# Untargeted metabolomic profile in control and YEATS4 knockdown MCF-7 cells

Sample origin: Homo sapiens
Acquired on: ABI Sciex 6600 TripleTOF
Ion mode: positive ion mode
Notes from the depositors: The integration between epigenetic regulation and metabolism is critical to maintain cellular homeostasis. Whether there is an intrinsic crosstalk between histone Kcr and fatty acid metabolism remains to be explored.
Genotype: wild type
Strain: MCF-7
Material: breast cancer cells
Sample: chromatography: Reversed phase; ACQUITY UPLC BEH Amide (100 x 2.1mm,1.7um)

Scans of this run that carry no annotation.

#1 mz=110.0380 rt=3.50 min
- 40.9479 | 43
- 42.0405 | 43
- 47.0222 | 43
- 49.9766 | 50
- 51.0313 | 43
- 53.0282 | 43
- 53.9120 | 50
- 55.9198 | 43
- 56.0534 | 50
- 56.9831 | 100
- 59.0199 | 43
- 59.9259 | 43
- 67.0184 | 43
- 68.9570 | 43
- 80.0537 | 50
- 80.9705 | 50
- 82.0579 | 100
- 83.0436 | 100

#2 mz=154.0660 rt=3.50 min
- 43.0276 | 13
- 61.0155 | 13
- 68.0266 | 25
- 70.0372 | 13
- 76.0756 | 13
- 81.0514 | 13
- 82.0362 | 13
- 83.0462 | 13
- 83.9425 | 13
- 88.0739 | 13
- 95.0342 | 13
- 109.0536 | 13
- 111.0395 | 38
- 112.0413 | 51
- 126.0282 | 13
- 136.0506 | 13
- 137.0392 | 100
- 150.1635 | 13

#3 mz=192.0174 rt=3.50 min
- 40.9614 | 100
- 43.9954 | 16
- 45.0343 | 16
- 46.0539 | 13
- 62.9863 | 16
- 72.0485 | 16
- 89.0526 | 16
- 101.0181 | 16
- 108.8776 | 16
- 110.0067 | 16
- 118.0768 | 16
- 119.0500 | 16
- 137.0359 | 16
- 146.8479 | 16
- 151.1657 | 16
- 157.1434 | 16
- 176.0778 | 16
- 187.1139 | 16

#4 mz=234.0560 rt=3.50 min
- 45.0353 | 38
- 48.9349 | 13
- 55.0583 | 13
- 70.0690 | 38
- 83.0526 | 38
- 86.1014 | 13
- 89.0579 | 25
- 101.0590 | 50
- 111.0469 | 100
- 150.1324 | 25
- 155.0732 | 63
- 173.0845 | 38
- 174.0362 | 25
- 190.0667 | 25
- 191.1708 | 50
- 202.0413 | 25
- 207.0379 | 25
- 217.1148 | 25

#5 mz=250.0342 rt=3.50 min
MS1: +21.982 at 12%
- 54.9947 | 3
- 57.9976 | 3
- 94.0422 | 3
- 97.9539 | 6
- 98.9775 | 59
- 101.0647 | 6
- 107.9907 | 3
- 109.8829 | 3
- 111.0439 | 3
- 121.9409 | 3
- 134.0500 | 3
- 147.0012 | 14
- 152.0655 | 26
- 171.9954 | 6
- 173.0864 | 6
- 190.0105 | 100
- 191.1591 | 6
- 208.0158 | 14

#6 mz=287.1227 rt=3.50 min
- 136.0654 | 100
- 152.0638 | 52

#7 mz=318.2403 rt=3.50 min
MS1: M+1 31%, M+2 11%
- 55.0572 | 9
- 60.0816 | 19
- 85.0315 | 100
- 97.1087 | 9
- 98.9845 | 9
- 101.9610 | 9
- 103.0452 | 9
- 119.9133 | 9
- 136.0670 | 19
- 144.1053 | 9
- 147.0881 | 19
- 148.0852 | 9
- 150.0429 | 19
- 152.0638 | 46
- 154.9350 | 9
- 167.0731 | 28
- 173.1307 | 9
- 193.9204 | 9

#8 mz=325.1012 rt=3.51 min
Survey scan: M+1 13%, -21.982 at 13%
- 174.0454 | 100

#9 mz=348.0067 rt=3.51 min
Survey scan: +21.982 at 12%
- 84.0804 | 3
- 98.9887 | 6
- 101.0944 | 3
- 127.1018 | 3
- 136.0686 | 3
- 136.8567 | 3
- 152.0586 | 6
- 158.0980 | 3
- 164.8896 | 3
- 167.7969 | 3
- 174.0473 | 100
- 175.0034 | 3
- 187.0908 | 6
- 190.0067 | 3
- 238.9700 | 6
- 287.9735 | 6
- 329.9767 | 6
- 330.9834 | 6

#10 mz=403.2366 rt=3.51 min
- 50.9931 | 6
- 95.9888 | 6
- 116.0060 | 6
- 125.0598 | 6
- 136.9948 | 6
- 152.0655 | 6
- 184.1556 | 6
- 218.8598 | 6
- 219.9464 | 6
- 221.9372 | 6
- 235.8496 | 6
- 241.9971 | 6
- 252.0400 | 6
- 252.1761 | 100
- 269.1181 | 6
- 275.8456 | 6
- 304.7820 | 6
- 333.1730 | 6

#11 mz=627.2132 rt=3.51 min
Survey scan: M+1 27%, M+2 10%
- 174.0436 | 100
- 325.1010 | 49
- 371.1227 | 4

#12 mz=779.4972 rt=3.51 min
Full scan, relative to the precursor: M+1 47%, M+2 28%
- 87.9315 | 25
- 154.9665 | 25
- 170.0417 | 25
- 174.0491 | 100
- 184.0907 | 75
- 208.0036 | 25
- 221.1026 | 25
- 250.2116 | 25
- 250.7387 | 25
- 261.0140 | 25
- 273.9489 | 25
- 316.8102 | 25
- 319.6682 | 25
- 325.1035 | 75
- 327.6781 | 25
- 344.2375 | 25
- 701.5262 | 50
- 719.0623 | 50

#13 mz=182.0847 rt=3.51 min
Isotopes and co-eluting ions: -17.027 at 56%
- 43.0194 | 2
- 45.0476 | 2
- 50.0045 | 2
- 54.9895 | 11
- 55.9914 | 2
- 56.9641 | 2
- 68.0266 | 2
- 71.9544 | 9
- 79.0548 | 2
- 83.0027 | 15
- 97.0562 | 11
- 98.9790 | 100
- 99.9812 | 37
- 111.0085 | 11
- 112.0652 | 5
- 113.0493 | 5
- 123.0345 | 5
- 137.0607 | 7

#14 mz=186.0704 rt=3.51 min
- 43.0185 | 12
- 50.0512 | 12
- 53.9967 | 12
- 75.9115 | 12
- 81.0617 | 12
- 82.0669 | 24
- 84.9979 | 100
- 97.0312 | 12
- 98.9762 | 36
- 99.9812 | 24
- 102.0037 | 12
- 103.0154 | 12
- 103.9761 | 12
- 106.0702 | 24
- 109.0934 | 12
- 113.0015 | 36
- 152.0639 | 67
- 159.9306 | 24

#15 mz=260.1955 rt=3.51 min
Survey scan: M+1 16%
- 60.0827 | 4
- 71.0868 | 6
- 71.9544 | 2
- 76.0414 | 2
- 85.0303 | 56
- 98.9776 | 100
- 99.0839 | 2
- 106.0659 | 2
- 116.9875 | 2
- 117.0924 | 2
- 144.1088 | 2

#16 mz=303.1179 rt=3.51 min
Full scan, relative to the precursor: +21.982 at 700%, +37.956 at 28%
- 135.0363 | 8
- 152.0622 | 100

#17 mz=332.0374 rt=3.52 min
- 55.9788 | 4
- 60.0817 | 4
- 62.0474 | 4
- 72.0856 | 4
- 75.0885 | 4
- 85.0316 | 11
- 86.0963 | 4
- 98.9804 | 8
- 110.0407 | 4
- 135.0347 | 8
- 139.9701 | 4
- 152.0622 | 100
- 155.9742 | 4
- 159.0361 | 4
- 174.0456 | 11
- 190.0146 | 8
- 228.9194 | 8
- 271.9941 | 8

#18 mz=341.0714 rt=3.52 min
- 58.0779 | 4
- 73.0817 | 8
- 88.9797 | 4
- 98.9846 | 4
- 129.0742 | 4
- 130.0211 | 4
- 138.9478 | 4
- 154.9369 | 16
- 172.9424 | 8
- 175.0148 | 4
- 190.0224 | 100
- 196.9541 | 8
- 214.9626 | 73
- 232.9752 | 8
- 257.9829 | 12
- 258.9726 | 19
- 298.0531 | 12
- 332.2249 | 8

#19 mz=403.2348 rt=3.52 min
- 45.9662 | 4
- 49.9995 | 4
- 61.0342 | 4
- 65.0349 | 4
- 74.0472 | 4
- 74.8986 | 4
- 85.9946 | 4
- 88.0713 | 4
- 92.0212 | 4
- 116.1272 | 4
- 117.1259 | 4
- 128.0368 | 4
- 153.9205 | 4
- 178.0978 | 4
- 186.2116 | 4
- 190.0166 | 7
- 198.8045 | 4
- 252.1831 | 100

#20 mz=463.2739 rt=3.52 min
- 40.0091 | 20
- 58.0747 | 20
- 70.0655 | 80
- 73.0505 | 20
- 84.0212 | 20
- 86.1041 | 20
- 87.0181 | 20
- 130.0035 | 20
- 146.8344 | 20
- 147.0712 | 20
- 167.0461 | 40
- 214.9296 | 20
- 217.1461 | 100
- 219.0576 | 20
- 245.1382 | 40
- 252.1853 | 60
- 341.0329 | 40
- 342.0458 | 40

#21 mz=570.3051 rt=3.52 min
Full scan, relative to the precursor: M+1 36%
- 44.0188 | 18
- 70.0620 | 18
- 91.0571 | 18
- 93.0053 | 18
- 106.0514 | 18
- 109.9685 | 18
- 127.1019 | 18
- 134.1380 | 18
- 139.0207 | 18
- 145.1076 | 37
- 165.0811 | 18
- 167.1696 | 18
- 174.0438 | 18
- 191.1515 | 18
- 201.8518 | 18
- 215.1563 | 18
- 385.2909 | 100
- 534.8817 | 37

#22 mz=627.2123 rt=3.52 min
- 57.9067 | 2
- 62.0529 | 2
- 80.0727 | 2
- 94.9124 | 2
- 110.8486 | 2
- 143.9469 | 2
- 150.8377 | 2
- 155.9216 | 4
- 160.0888 | 2
- 174.0438 | 100
- 200.0508 | 2
- 237.2332 | 2
- 263.8214 | 2
- 290.1792 | 2
- 296.2386 | 2
- 325.1013 | 36
- 473.9507 | 4
- 562.6524 | 4

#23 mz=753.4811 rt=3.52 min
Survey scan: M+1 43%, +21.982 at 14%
- 49.0580 | 6
- 174.0475 | 12
- 175.9102 | 3
- 184.0776 | 36
- 184.2359 | 3
- 185.9816 | 3
- 189.0936 | 6
- 301.1864 | 6
- 308.2121 | 6
- 325.1039 | 6
- 418.4119 | 6
- 492.4109 | 6
- 520.2239 | 6
- 573.5320 | 6
- 666.4399 | 12
- 675.4971 | 25
- 709.4854 | 14
- 753.4843 | 100

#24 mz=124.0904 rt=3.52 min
- 42.0360 | 100
- 43.0387 | 3
- 78.0347 | 6
- 80.0526 | 5
- 83.0015 | 24

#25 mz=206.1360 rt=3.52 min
- 41.0397 | 5
- 41.9404 | 5
- 64.9307 | 5
- 72.0772 | 5
- 74.0206 | 5
- 76.8770 | 5
- 79.9847 | 10
- 83.0002 | 100
- 99.9967 | 5
- 101.0111 | 15
- 105.9588 | 10
- 106.9680 | 5
- 111.0085 | 34
- 118.0479 | 5
- 123.0594 | 5
- 124.0264 | 41
- 132.0675 | 5
- 150.0723 | 15

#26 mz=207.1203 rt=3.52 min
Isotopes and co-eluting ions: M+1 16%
- 42.0351 | 6
- 77.0410 | 2
- 79.0573 | 7
- 83.9993 | 2
- 93.0730 | 4
- 103.0553 | 27
- 107.0509 | 10
- 120.0844 | 100
- 131.0520 | 4
- 161.1129 | 5

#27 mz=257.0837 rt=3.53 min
- 54.9885 | 6
- 98.9776 | 100
- 103.0553 | 3
- 112.9283 | 3
- 120.0859 | 8
- 154.0478 | 2
- 154.9369 | 15
- 196.9482 | 3
- 243.9909 | 2

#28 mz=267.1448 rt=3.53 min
- 56.0482 | 40
- 58.0672 | 20
- 70.0655 | 20
- 71.0678 | 20
- 74.0630 | 100
- 98.9748 | 80
- 101.0761 | 40
- 116.0879 | 40
- 120.0874 | 80
- 131.0520 | 40
- 136.0655 | 60
- 137.0673 | 100
- 151.0691 | 40
- 190.0127 | 40
- 204.1103 | 40
- 208.0687 | 40
- 226.0938 | 40
- 232.1136 | 40

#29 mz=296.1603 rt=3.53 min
- 46.0683 | 8
- 49.0629 | 3
- 57.0692 | 6
- 59.0502 | 3
- 60.0849 | 3
- 77.0398 | 3
- 85.0303 | 100
- 105.9501 | 3
- 109.0743 | 6
- 112.9238 | 3
- 115.0122 | 3
- 120.0844 | 3
- 135.0494 | 14
- 136.0622 | 3
- 136.8223 | 3
- 149.0291 | 6
- 152.0588 | 6
- 153.0656 | 6

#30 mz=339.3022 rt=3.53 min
- 98.9776 | 30
- 135.0331 | 2
- 152.0622 | 16
- 154.9334 | 3
- 212.9275 | 3
- 214.9667 | 4
- 256.9727 | 100
- 274.9853 | 5
- 288.8473 | 2
